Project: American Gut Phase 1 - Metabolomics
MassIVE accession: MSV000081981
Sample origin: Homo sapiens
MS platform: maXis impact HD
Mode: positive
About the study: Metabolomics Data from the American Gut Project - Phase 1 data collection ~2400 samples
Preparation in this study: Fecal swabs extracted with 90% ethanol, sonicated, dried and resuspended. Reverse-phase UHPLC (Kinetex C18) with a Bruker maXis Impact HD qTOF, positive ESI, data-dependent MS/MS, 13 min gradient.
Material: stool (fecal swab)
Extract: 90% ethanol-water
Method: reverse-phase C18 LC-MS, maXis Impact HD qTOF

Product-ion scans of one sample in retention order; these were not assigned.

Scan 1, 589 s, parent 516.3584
# MODERATE (5-30%)
176.964 308.938 331.179 389.297 411.275 427.260 469.315 470.852 485.228
# MAJOR (30-100%)
227.203 469.371 479.336 513.379 516.351

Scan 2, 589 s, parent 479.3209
# MINOR (0-5%)
100.989 215.183 267.176 312.138 356.339 356.810 363.182 419.241 474.567
# MODERATE (5-30%)
124.941 170.204 311.134 364.179 432.171 435.366 436.357 476.400 477.451
# MAJOR (30-100%)
98.984 479.324

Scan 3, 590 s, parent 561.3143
# MINOR (0-5%)
108.084 227.122 263.238 341.204 431.348 515.227
# MODERATE (5-30%)
81.036 87.039 124.090 282.284 310.313 311.313 457.296 515.316 559.520
# MAJOR (30-100%)
559.386

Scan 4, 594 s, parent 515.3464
# MAJOR (30-100%)
91.982 98.983 176.962 228.233 256.263 257.269 371.235 399.212 467.354 512.381 512.520 512.921 513.119 513.420 513.529

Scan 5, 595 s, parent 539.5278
# MODERATE (5-30%)
87.045 101.069 165.090 236.236 237.222 242.273 242.942 252.270 256.276 265.274 266.285 269.231 270.285 281.303 282.239 311.296 341.176 383.189 415.302 438.464 476.302 478.386 479.324 480.328 491.512 492.455 502.495 503.488 521.519 522.404 536.552
# MAJOR (30-100%)
264.268 282.282 520.506 522.517 537.540

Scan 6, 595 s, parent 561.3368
# MINOR (0-5%)
149.132 226.120 294.281 303.289 310.322 405.881 415.204 515.202 516.262 516.314 558.387 559.271
# MODERATE (5-30%)
178.122 246.150 282.291 309.326 363.263 405.057 427.275 515.338 559.237 559.525
# MAJOR (30-100%)
559.382

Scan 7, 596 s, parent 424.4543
# MODERATE (5-30%)
89.060 140.112 165.050 177.091 193.120 195.126 200.199 240.269 311.151 330.051 381.303 422.230
# MAJOR (30-100%)
424.449

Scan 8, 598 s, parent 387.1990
# MINOR (0-5%)
80.949 269.149 307.326 343.200
# MODERATE (5-30%)
341.192 371.237 385.261
# MAJOR (30-100%)
387.199

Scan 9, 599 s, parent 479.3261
# MINOR (0-5%)
116.997 124.937 267.171 295.220 311.138 329.139 430.861 435.362 476.259
# MODERATE (5-30%)
98.985 196.997 259.239 477.242
# MAJOR (30-100%)
479.320

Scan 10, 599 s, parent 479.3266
# MINOR (0-5%)
80.951 116.996 124.938 133.088 150.137 195.065 226.945 227.197 311.141 332.815 419.236 421.177 476.299 477.286
# MODERATE (5-30%)
98.987 99.117 267.178 418.977
# MAJOR (30-100%)
479.323

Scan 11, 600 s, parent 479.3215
# MINOR (0-5%)
80.946 87.044 151.084 175.074 190.965 225.157 242.286 311.238 421.232 476.429 477.221
# MODERATE (5-30%)
98.985 124.940 267.170 476.326 477.281 477.334
# MAJOR (30-100%)
479.322

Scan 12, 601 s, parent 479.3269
# MINOR (0-5%)
164.922 218.201 226.218 311.138 312.125 318.818 358.806 415.238 419.201 435.350 463.352 477.272
# MODERATE (5-30%)
98.980 436.375
# MAJOR (30-100%)
479.324

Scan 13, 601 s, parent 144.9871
# MODERATE (5-30%)
131.962
# MAJOR (30-100%)
121.967 144.984

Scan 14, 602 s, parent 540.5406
# MODERATE (5-30%)
87.049 97.099 111.108 121.094 123.116 158.968 167.185 199.174 252.266 253.265 254.285 256.273 257.269 266.287 270.246 270.282 271.282 274.271 280.310 282.286 283.282 298.307 300.321 301.046 374.075 406.332 449.660 503.876 504.508 537.246 537.544 538.306 538.434
# MAJOR (30-100%)
522.527 523.522 540.536

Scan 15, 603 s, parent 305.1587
# MINOR (0-5%)
247.222 303.310
# MODERATE (5-30%)
120.054 134.968 149.090 303.143
# MAJOR (30-100%)
305.160

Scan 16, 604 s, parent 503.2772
# MINOR (0-5%)
127.905 175.946 198.995 302.167 357.965 400.245 402.241 411.266 429.095 435.221 437.196 457.089 463.400 483.364 500.320 501.208
# MODERATE (5-30%)
457.284 464.970 501.346 501.496
# MAJOR (30-100%)
503.282

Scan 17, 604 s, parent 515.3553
# MINOR (0-5%)
229.151 256.265 274.270 363.751 387.966 437.141 456.976 469.301 479.323 513.420
# MODERATE (5-30%)
124.090 171.140 251.139 363.783 383.358 512.506 513.267
# MAJOR (30-100%)
515.355

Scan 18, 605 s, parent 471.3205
# MAJOR (30-100%)
140.070 258.878 285.813 310.832 349.199 400.959 404.982 424.280 443.246 451.369 469.377

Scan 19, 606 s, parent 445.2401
# MINOR (0-5%)
104.994 203.108 209.083 221.116 235.129 262.228 286.990 320.184 341.194 351.303 359.036 364.982 366.134 400.027 431.092
# MODERATE (5-30%)
443.298 443.334
# MAJOR (30-100%)
445.242

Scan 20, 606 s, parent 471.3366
# MODERATE (5-30%)
89.060 280.877 289.181 344.713 349.197 405.039 416.237 429.761 432.996 467.776 468.271 468.298 469.017 469.301 469.351
# MAJOR (30-100%)
471.335

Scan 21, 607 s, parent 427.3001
# MINOR (0-5%)
80.952 165.091 219.135 425.276
# MODERATE (5-30%)
193.132 322.962 367.280 382.264 425.219
# MAJOR (30-100%)
427.306

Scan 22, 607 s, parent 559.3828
# MINOR (0-5%)
98.988 117.092 124.087 131.107 146.095 235.091 252.879 258.090 290.200 291.221 293.068 445.219 448.971 479.297 492.984 511.354 515.329 518.841 518.914 518.988 543.388 556.309 556.524 557.209 557.496
# MODERATE (5-30%)
87.046 387.210 556.362 556.423 557.361
# MAJOR (30-100%)
559.382

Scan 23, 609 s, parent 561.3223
# MINOR (0-5%)
229.009 293.185 378.355 380.893 399.242 469.308 546.971 559.249 559.577
# MODERATE (5-30%)
457.280 515.311 558.408 559.515
# MAJOR (30-100%)
559.383 561.328

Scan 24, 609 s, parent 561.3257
# MINOR (0-5%)
81.068 90.980 145.105 233.177 371.237 411.270 423.249 559.461
# MODERATE (5-30%)
282.283 507.335 515.324 516.321 559.514
# MAJOR (30-100%)
559.382 561.324

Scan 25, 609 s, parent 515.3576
# MINOR (0-5%)
90.976 199.058 207.078 217.150 231.091 283.270 328.201 331.329 349.157 409.389 412.324 432.197 455.091 467.379 471.140 476.970 509.169 512.371 513.225 513.469
# MODERATE (5-30%)
479.330 512.483 513.343 513.383 513.509
# MAJOR (30-100%)
515.358

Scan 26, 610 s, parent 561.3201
# MINOR (0-5%)
124.085 145.100 244.145 503.339 558.520 558.899 559.462
# MODERATE (5-30%)
332.235 515.310 558.412 559.261 559.518
# MAJOR (30-100%)
559.378 561.328

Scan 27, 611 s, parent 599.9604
# MODERATE (5-30%)
117.089 321.261 408.799 438.191 477.213 539.518 562.355 585.386
# MAJOR (30-100%)
81.036 159.070 203.113 205.097 221.115 263.212 291.222 292.235 307.218 309.189 312.329 350.267 352.802 359.234 533.006 577.274 577.462 583.465 596.888 597.318 597.367 598.014 598.439

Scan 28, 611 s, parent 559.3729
# MINOR (0-5%)
517.305 540.230
# MODERATE (5-30%)
87.045 145.090 183.061 203.126 205.132 206.139 295.274 306.243 313.208 411.268 457.270 472.459 475.282 501.396 513.349 515.314 516.314 536.876 553.516 556.368 556.507 557.275 557.389 557.447
# MAJOR (30-100%)
559.377

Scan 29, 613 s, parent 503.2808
# MINOR (0-5%)
151.070 181.088 284.940 302.139 458.276 459.271 459.353 464.992 500.350 501.294
# MODERATE (5-30%)
80.948 337.195 457.279 501.330 501.376
# MAJOR (30-100%)
503.281

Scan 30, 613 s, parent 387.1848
# MODERATE (5-30%)
166.168 168.073 251.080 270.965 283.150 322.324 324.992 331.336 341.156 385.356
# MAJOR (30-100%)
341.190 385.256
